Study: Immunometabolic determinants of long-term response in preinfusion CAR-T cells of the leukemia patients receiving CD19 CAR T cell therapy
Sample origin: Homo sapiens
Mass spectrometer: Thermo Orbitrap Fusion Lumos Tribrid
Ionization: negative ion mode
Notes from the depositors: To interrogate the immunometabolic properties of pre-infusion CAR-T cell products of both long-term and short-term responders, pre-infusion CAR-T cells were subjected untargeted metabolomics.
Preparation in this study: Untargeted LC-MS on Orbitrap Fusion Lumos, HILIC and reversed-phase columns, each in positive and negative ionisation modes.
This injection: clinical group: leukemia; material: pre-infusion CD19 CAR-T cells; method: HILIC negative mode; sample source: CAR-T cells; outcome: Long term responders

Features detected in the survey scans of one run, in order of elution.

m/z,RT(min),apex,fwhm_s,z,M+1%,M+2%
119.9470,7.42,6.5e4,24,-,-,-
317.0644,7.42,4.6e4,15,-,-,-
125.0433,7.42,4.2e4,8,-,-,-
442.9488,7.42,3.7e4,20,-,-,-
88.0040,7.43,2.1e5,5,-,-,-
358.9459,7.43,1.8e5,26,-,-,-
73.0295,7.43,1.8e5,9,-,-,-
141.0102,7.43,6.7e4,6,-,-,-
157.9706,7.43,5.7e4,22,-,-,-
500.9158,7.43,5.1e4,16,-,-,-
257.0277,7.45,1.4e5,7,-,-,-
175.0247,7.45,1.0e5,11,-,-,-
279.0096,7.45,7.9e4,8,-,-,-
300.9917,7.45,7.4e4,7,-,-,-
139.0014,7.45,6.7e4,4,-,-,-
141.0112,7.45,6.5e4,8,-,-,-
358.8916,7.46,8.9e4,20,-,-,-
440.8945,7.46,5.4e4,15,-,-,-
108.0125,7.46,3.4e4,5,-,-,-
190.0154,7.46,3.2e4,5,-,-,-
202.0393,7.46,2.9e4,4,-,-,-
266.0816,7.46,2.8e4,6,-,-,-
418.9671,7.47,4.8e4,19,-,-,-
360.9458,7.47,4.4e4,30,-,-,-
202.0564,7.48,8.5e4,4,-,-,-
518.8717,7.48,3.1e4,14,-,-,-
112.9992,7.50,2.7e5,46,-,-,-
101.0244,7.50,1.3e5,11,-,-,-
478.9338,7.50,4.0e4,20,-,-,-
116.0254,7.51,1.9e5,21,-,-,-
115.0400,7.51,1.8e5,5,-,-,-
496.8352,7.52,3.9e4,28,-,-,-
199.0230,7.53,6.9e4,6,-,-,-
215.0162,7.53,3.3e4,7,-,-,-
556.8563,7.53,2.8e4,28,-,-,-
88.0040,7.54,2.2e5,13,-,-,-
129.0557,7.54,1.6e5,3,-,-,-
202.0555,7.54,8.5e4,14,-,-,-
236.9528,7.54,5.0e4,58,-,-,-
496.8900,7.54,3.3e4,26,-,-,-
336.9097,7.54,1.7e5,31,-,-,-
276.9427,7.54,1.5e5,32,-,-,-
418.9128,7.54,1.3e5,23,-,-,-
396.9306,7.54,1.2e5,31,-,-,-
336.9641,7.54,1.1e5,30,1,15,-
202.1025,7.54,9.5e4,5,-,-,-
202.0415,7.54,6.9e4,4,-,-,-
436.8688,7.54,4.0e4,19,-,-,-
202.1197,7.54,3.2e4,16,-,-,-
282.9577,7.54,3.2e4,15,-,-,-
200.9872,7.55,3.1e4,3,-,-,-
130.0509,7.56,1.2e5,3,-,-,-
121.0295,7.57,1.7e5,32,-,-,-
103.0037,7.57,8.4e4,2,-,-,-
194.9399,7.57,5.9e4,32,-,-,-
202.1130,7.57,4.2e4,3,-,-,-
176.9294,7.57,3.2e4,36,-,-,-
248.9731,7.59,2.8e5,107,-,-,-
128.0353,7.59,1.7e5,7,1,9,-
202.0962,7.59,1.6e5,6,-,-,-
141.0232,7.59,7.5e4,15,-,-,-
213.0171,7.59,3.4e4,18,-,-,-
275.0539,7.59,2.7e4,10,-,-,-
116.9285,7.61,1.8e5,14,-,-,-
129.0557,7.61,1.6e5,4,-,-,-
201.6842,7.61,9.3e4,15,-,-,-
170.0434,7.61,3.9e4,8,-,-,-
416.8861,7.61,2.8e4,21,-,-,-
88.0404,7.62,9.7e4,10,-,-,-
92.9749,7.63,3.6e4,77,-,-,-
212.0537,7.63,5.2e4,9,-,-,-
130.0510,7.64,1.5e5,8,-,-,-
202.8094,7.64,4.9e4,5,-,-,-
145.0619,7.64,2.9e4,17,-,-,-
201.3520,7.65,5.5e4,6,-,-,-
202.1146,7.65,3.1e4,5,-,-,-
396.8763,7.66,6.7e4,28,-,-,-
139.0012,7.66,4.2e4,5,-,-,-
337.9096,7.66,2.9e4,30,-,-,-
133.0143,7.67,1.9e5,2,-,-,-
175.0248,7.67,1.5e5,2,-,-,-
414.8870,7.67,8.9e4,30,-,-,-
99.0087,7.67,8.5e4,6,-,-,-
252.9785,7.67,7.1e4,33,-,-,-
250.1446,7.67,3.9e4,81,-,-,-
202.0744,7.67,2.7e4,5,-,-,-
257.0278,7.68,9.8e4,5,-,-,-
438.9232,7.68,4.3e4,27,-,-,-
186.0885,7.68,3.3e4,9,-,-,-
202.0612,7.69,1.6e5,3,-,-,-
279.0096,7.70,4.6e4,7,-,-,-
300.9916,7.70,4.3e4,5,-,-,-
129.0557,7.71,1.6e5,8,-,-,-
141.0103,7.71,2.7e4,4,-,-,-
91.0302,7.71,1.4e5,21,-,-,-
286.9507,7.71,5.0e4,33,-,-,-
232.9748,7.72,8.4e4,42,-,-,-
99.0087,7.72,6.6e4,3,-,-,-
202.0580,7.74,1.6e5,4,-,-,-
278.9973,7.74,6.8e4,30,-,-,-
202.0472,7.74,6.5e4,6,-,-,-
116.0254,7.76,1.9e5,2,-,-,-
202.4759,7.77,5.2e4,6,-,-,-
474.8535,7.78,7.1e4,27,1,27,-
328.9587,7.78,6.1e4,26,-,-,-
118.0509,7.79,2.1e5,2,-,-,-
255.9606,7.80,4.0e4,29,-,-,-
91.0302,7.80,1.4e5,6,-,-,-
476.9083,7.81,2.7e4,22,-,-,-
201.6855,7.82,6.4e4,4,-,-,-
356.9202,7.82,3.0e4,23,-,-,-
203.0281,7.83,3.5e4,4,-,-,-
338.9639,7.84,1.3e5,30,1,17,-
398.9304,7.84,6.7e4,24,-,-,-
456.8432,7.84,5.6e4,29,1,25,-
392.8507,7.84,5.3e4,17,-,-,-
435.8610,7.84,4.8e4,17,-,-,-
260.9967,7.84,3.9e4,65,-,-,-
236.1054,7.84,3.1e4,25,-,-,-
116.9285,7.85,2.0e5,17,-,-,-
200.0548,7.85,1.2e5,7,-,-,-
516.8098,7.85,4.2e4,22,-,-,-
235.9207,7.85,2.9e4,19,-,-,-
458.8978,7.85,2.7e4,18,-,-,-
430.1566,7.86,7.1e4,7,-,-,-
374.0938,7.87,2.1e5,28,1,13,-
175.0248,7.87,1.7e5,5,-,-,-
157.0135,7.87,5.4e4,5,-,-,-
114.9362,7.87,2.9e4,7,-,-,-
99.0088,7.88,9.3e4,9,-,-,-
292.0161,7.88,1.1e5,10,-,-,-
369.9935,7.89,2.9e4,9,-,-,-
202.0962,7.90,2.7e5,8,-,-,-
285.9996,7.90,4.5e4,39,-,-,-
187.1342,7.90,3.2e4,7,-,-,-
210.9996,7.90,3.1e4,42,-,-,-
73.0295,7.91,3.1e5,27,-,-,-
202.0994,7.91,2.2e5,3,-,-,-
129.0557,7.91,1.7e5,10,-,-,-
101.0244,7.91,1.7e5,38,-,-,-
201.6821,7.91,1.7e5,3,-,-,-
257.0278,7.91,1.5e5,5,-,-,-
202.4725,7.91,1.5e5,2,-,-,-
288.9956,7.91,1.1e5,56,-,-,-
99.0088,7.91,1.1e5,4,-,-,-
484.1366,7.91,1.1e5,8,1,25,-
399.1141,7.91,8.0e4,3,-,-,-
89.8136,7.91,6.6e4,9,-,-,-
455.1020,7.91,5.5e4,8,-,-,-
199.0984,7.91,4.8e4,32,-,-,-
205.2069,7.91,4.6e4,10,-,-,-
479.0531,7.91,4.6e4,7,-,-,-
465.0681,7.91,4.2e4,8,-,-,-
344.1171,7.91,4.1e4,8,-,-,-
459.0886,7.91,3.6e4,8,-,-,-
579.0124,7.91,3.5e4,8,-,-,-
381.0873,7.91,3.5e4,8,-,-,-
169.0870,7.91,3.4e4,118,-,-,-
766.2325,7.91,3.3e4,6,-,-,-
345.0794,7.91,3.2e4,6,-,-,-
231.0879,7.91,3.1e4,44,-,-,-
151.0402,7.91,2.9e4,59,-,-,-
172.5381,7.91,2.9e4,3,-,-,-
85.2787,7.91,2.8e4,7,-,-,-
94.9806,7.92,2.8e5,37,-,-,-
341.1330,7.92,9.8e4,7,-,-,-
587.1190,7.92,3.2e4,8,-,-,-
429.1248,7.92,2.8e4,7,-,-,-
406.1094,7.93,7.8e4,8,-,-,-
173.1184,7.93,3.0e4,88,-,-,-
325.1843,7.93,3.0e4,14,-,-,-
201.6848,7.94,1.4e5,7,-,-,-
199.0225,7.94,5.6e4,10,-,-,-
543.0458,7.94,4.2e4,8,-,-,-
765.2287,7.95,8.1e4,7,-,-,-
202.0435,7.95,7.6e4,13,-,-,-
113.0244,7.96,1.9e5,35,1,7,-
461.0426,7.96,1.8e5,8,1,21,8
505.1152,7.96,1.5e5,8,1,24,-
417.1252,7.96,1.3e5,7,-,-,-
415.1093,7.96,1.3e5,8,1,20,-
459.1357,7.96,1.0e5,4,-,-,-
202.0495,7.96,7.4e4,6,-,-,-
539.0200,7.96,7.3e4,6,-,-,-
565.1365,7.96,6.5e4,8,1,31,-
705.2076,7.96,6.3e4,6,-,-,-
363.0911,7.96,6.0e4,7,-,-,-
433.1200,7.96,5.9e4,7,-,-,-
383.0651,7.96,5.6e4,8,-,-,-
387.1145,7.96,4.6e4,8,-,-,-
653.2153,7.96,4.2e4,8,-,-,-
481.1174,7.96,3.9e4,5,-,-,-
587.1599,7.96,3.9e4,7,-,-,-
399.0679,7.96,3.5e4,6,-,-,-
430.1200,7.96,3.2e4,7,-,-,-
85.2772,7.96,3.1e4,8,-,-,-
561.0020,7.96,2.9e4,7,-,-,-
132.0303,7.96,2.8e4,20,-,-,-
439.0858,7.97,9.3e4,7,-,-,-
242.1761,7.97,4.5e4,76,-,-,-
187.0978,7.97,4.0e4,86,-,-,-
557.0311,7.97,3.3e4,8,-,-,-
121.0445,7.99,2.9e5,36,-,-,-
202.0581,7.99,2.3e5,6,-,-,-
72.9931,7.99,2.0e5,5,-,-,-
202.1024,7.99,1.2e5,4,-,-,-
201.3521,7.99,1.1e5,3,-,-,-
202.8095,7.99,1.0e5,7,-,-,-
145.0870,7.99,3.8e4,87,-,-,-
91.0302,8.00,1.3e5,8,-,-,-
99.0087,8.00,9.5e4,6,-,-,-
202.4755,8.00,8.0e4,9,-,-,-
178.2915,8.00,8.5e4,8,-,-,-
145.0143,8.00,5.0e4,5,-,-,-
172.0361,8.02,1.6e5,4,-,-,-
124.1219,8.04,2.9e5,5,-,-,-
474.8535,8.05,6.3e4,30,-,-,-
456.8433,8.05,5.3e4,32,-,-,-
73.0295,8.07,2.5e5,6,-,-,-
72.9931,8.07,1.7e5,3,-,-,-
227.1647,8.07,3.2e4,44,-,-,-
129.0557,8.08,1.6e5,10,-,-,-
237.9504,8.08,3.2e4,38,-,-,-
316.9819,8.09,1.0e5,24,-,-,-
280.9972,8.09,9.0e4,22,-,-,-
396.8764,8.09,5.8e4,30,-,-,-
321.0493,8.09,5.8e4,7,-,-,-
294.9423,8.09,4.9e4,23,-,-,-
436.8578,8.09,3.1e4,11,-,-,-
146.9660,8.10,1.5e5,19,-,-,-
372.8657,8.10,7.9e4,23,-,-,-
453.1226,8.10,6.2e4,13,-,-,-
412.8249,8.10,5.2e4,10,-,-,-
356.9204,8.10,3.7e4,21,-,-,-
508.8124,8.10,3.2e4,10,-,-,-
352.8578,8.10,3.1e4,17,-,-,-
374.8944,8.11,2.7e5,40,1,20,14
349.0720,8.11,2.6e5,18,1,12,-
73.0295,8.11,2.6e5,4,-,-,-
174.9546,8.11,2.5e5,67,-,-,-
313.9309,8.11,2.3e5,47,-,-,-
257.9605,8.11,1.5e5,46,1,14,-
312.8989,8.11,1.2e5,22,-,-,-
255.0750,8.11,1.2e5,8,-,-,-
258.9577,8.11,1.1e5,45,-,-,-
254.9064,8.11,1.1e5,32,-,-,-
394.9049,8.11,9.2e4,20,1,28,18
430.8354,8.11,8.6e4,21,-,-,-
364.8890,8.11,8.4e4,21,1,27,-
293.1758,8.11,7.6e4,92,-,-,-
311.0983,8.11,7.6e4,27,-,-,-
198.9914,8.11,6.3e4,47,-,-,-
274.8802,8.11,5.9e4,21,-,-,-
253.0863,8.11,5.4e4,9,-,-,-
337.9096,8.11,3.0e4,10,-,-,-
295.8876,8.11,2.7e4,21,-,-,-
116.0254,8.12,2.0e5,5,-,-,-
294.8882,8.12,1.8e5,23,-,-,-
195.0511,8.12,9.9e4,14,-,-,-
197.9941,8.12,7.3e4,73,-,-,-
268.9011,8.12,5.7e4,22,-,-,-
255.9606,8.12,3.7e4,38,-,-,-
250.9814,8.13,1.8e5,22,-,-,-
129.0557,8.13,1.8e5,12,-,-,-
202.0547,8.13,1.1e5,8,-,-,-
314.8733,8.13,1.1e5,38,-,-,-
435.8610,8.13,4.9e4,33,-,-,-
454.8718,8.13,3.1e4,21,-,-,-
172.9666,8.13,3.0e4,5,-,-,-
124.1219,8.14,2.9e5,5,-,-,-
116.9286,8.14,2.1e5,51,-,-,-
335.9383,8.14,7.9e4,43,-,-,-
194.9062,8.14,5.3e4,51,-,-,-
89.8136,8.14,4.6e4,29,-,-,-
121.0139,8.14,2.9e4,37,-,-,-
572.8052,8.14,2.8e4,20,-,-,-
392.9059,8.14,2.7e4,21,-,-,-
133.0142,8.15,2.8e5,7,-,-,-
156.9441,8.15,6.6e4,48,-,-,-
202.0440,8.15,6.4e4,4,-,-,-
336.9352,8.15,5.5e4,20,-,-,-
214.9681,8.15,5.1e4,46,-,-,-
516.8098,8.15,5.1e4,10,-,-,-
202.1121,8.15,4.7e4,10,-,-,-
257.0153,8.15,3.9e4,53,-,-,-
289.9083,8.15,3.7e4,21,-,-,-
330.9561,8.15,2.9e4,21,-,-,-
251.9809,8.15,2.8e4,18,-,-,-
208.9837,8.15,2.8e4,23,-,-,-
358.9747,8.16,3.3e4,42,-,-,-
172.9655,8.16,3.3e4,9,-,-,-
128.0353,8.16,2.4e5,32,-,-,-
348.0784,8.16,1.0e5,18,-,-,-
398.1198,8.16,5.8e4,7,-,-,-
126.9050,8.16,2.9e4,97,-,-,-
136.9362,8.16,2.8e4,44,-,-,-
159.1025,8.16,2.7e4,95,-,-,-
94.9806,8.17,3.1e5,17,-,-,-
174.0407,8.17,1.4e5,4,-,-,-
209.9338,8.17,1.4e5,23,-,-,-
257.0278,8.17,1.3e5,7,-,-,-
76.9700,8.17,7.9e4,73,-,-,-
139.0013,8.17,7.1e4,5,-,-,-
195.0888,8.17,6.4e4,9,-,-,-
218.0666,8.17,6.1e4,8,-,-,-
391.9082,8.17,4.8e4,21,-,-,-
117.9287,8.17,3.4e4,67,-,-,-
202.1203,8.17,3.2e4,4,-,-,-
236.9711,8.17,2.8e4,16,-,-,-
175.0248,8.18,1.6e5,3,-,-,-
99.0088,8.18,1.1e5,11,-,-,-
141.0230,8.18,5.2e4,15,-,-,-
355.0881,8.19,6.0e4,15,-,-,-
212.9279,8.19,3.4e4,44,-,-,-
201.6811,8.20,5.4e4,4,-,-,-
230.0396,8.20,3.0e4,7,-,-,-
97.0659,8.20,2.7e4,34,-,-,-
457.1676,8.21,1.3e5,6,1,17,-
243.0833,8.21,4.8e4,7,-,-,-
346.8786,8.21,4.4e4,21,-,-,-
309.0680,8.21,3.7e4,8,-,-,-
128.0353,8.22,2.6e5,3,-,-,-
127.0513,8.22,2.2e5,5,1,8,-
203.0197,8.22,3.3e4,8,-,-,-
227.0649,8.23,3.1e5,8,1,8,-
319.0270,8.23,2.0e5,6,1,14,-
313.1130,8.23,8.5e4,5,-,-,-
400.9755,8.23,4.4e4,5,-,-,-
164.0384,8.23,3.3e4,7,-,-,-
202.0898,8.24,3.0e5,4,-,-,-
397.0044,8.24,5.7e4,6,-,-,-
235.9207,8.24,4.1e4,24,-,-,-
378.9936,8.24,2.8e4,6,-,-,-
101.0244,8.25,1.7e5,8,-,-,-
202.0549,8.25,1.6e5,3,-,-,-
332.8839,8.25,7.6e4,37,-,-,-
163.0250,8.25,3.3e4,9,-,-,-
341.9168,8.25,3.1e4,22,-,-,-
143.0462,8.25,3.1e4,56,-,-,-
228.1601,8.25,2.9e4,19,-,-,-
94.9806,8.25,3.1e5,11,-,-,-
103.0037,8.25,2.2e5,3,-,-,-
175.0247,8.25,2.0e5,3,-,-,-
96.9696,8.25,1.8e5,18,-,-,-
202.0993,8.25,1.5e5,4,-,-,-
392.8508,8.25,5.9e4,22,-,-,-
189.0402,8.25,4.6e4,9,-,-,-
366.8861,8.25,4.0e4,21,-,-,-
293.8909,8.26,2.7e5,23,-,-,-
288.9088,8.26,2.2e5,22,-,-,-
434.8611,8.26,2.0e5,33,-,-,-
311.9015,8.26,1.7e5,45,-,-,-
142.0203,8.26,1.5e5,34,-,-,-
371.8681,8.26,1.2e5,22,-,-,-
287.9114,8.26,8.1e4,21,-,-,-
272.0863,8.26,5.3e4,4,-,-,-
156.0013,8.26,5.3e4,79,-,-,-
494.8280,8.26,5.0e4,19,-,-,-
214.9133,8.26,3.0e4,43,-,-,-
416.1411,8.27,5.2e4,6,-,-,-
174.0407,8.28,1.4e5,4,-,-,-
186.0384,8.28,9.6e4,6,-,-,-
355.9777,8.28,6.7e4,7,-,-,-
193.0358,8.28,3.1e4,10,-,-,-
278.0003,8.29,2.3e5,7,-,-,-
175.0247,8.29,1.9e5,2,-,-,-
74.0247,8.29,1.2e5,10,-,-,-
157.0122,8.29,3.9e4,11,-,-,-
96.9696,8.30,1.8e5,3,-,-,-
231.0596,8.30,4.1e4,3,-,-,-
476.9082,8.31,3.4e4,20,-,-,-
155.9470,8.32,8.7e4,47,-,-,-
293.9454,8.32,6.0e4,45,-,-,-
202.1120,8.32,3.8e4,4,-,-,-
91.0302,8.33,1.3e5,11,-,-,-
246.9584,8.33,3.1e4,23,-,-,-
284.0985,8.34,5.1e4,4,-,-,-
201.6877,8.34,4.0e4,4,-,-,-
383.1143,8.37,6.0e4,6,-,-,-
188.0563,8.37,5.8e4,8,-,-,-
222.0616,8.37,3.8e4,5,-,-,-
162.0489,8.37,3.1e4,5,-,-,-
202.0575,8.37,1.7e5,5,-,-,-
221.0122,8.37,1.5e5,5,-,-,-
114.0197,8.37,1.5e5,125,-,-,-
161.0091,8.37,7.7e4,4,-,-,-
162.0155,8.37,5.1e4,4,-,-,-
101.0244,8.38,1.9e5,10,-,-,-
113.0357,8.38,1.2e5,6,-,-,-
242.0515,8.38,1.1e5,5,-,-,-
145.0506,8.38,1.1e5,76,-,-,-
125.0244,8.38,9.8e4,5,-,-,-
225.0614,8.38,7.9e4,5,-,-,-
105.0193,8.38,4.1e4,34,-,-,-
152.9863,8.38,3.5e4,7,-,-,-
277.0329,8.38,3.5e4,5,-,-,-
72.9931,8.39,2.2e5,41,-,-,-
99.0088,8.39,2.0e5,8,-,-,-
131.0350,8.39,2.0e5,67,-,-,-
175.0247,8.39,1.7e5,3,-,-,-
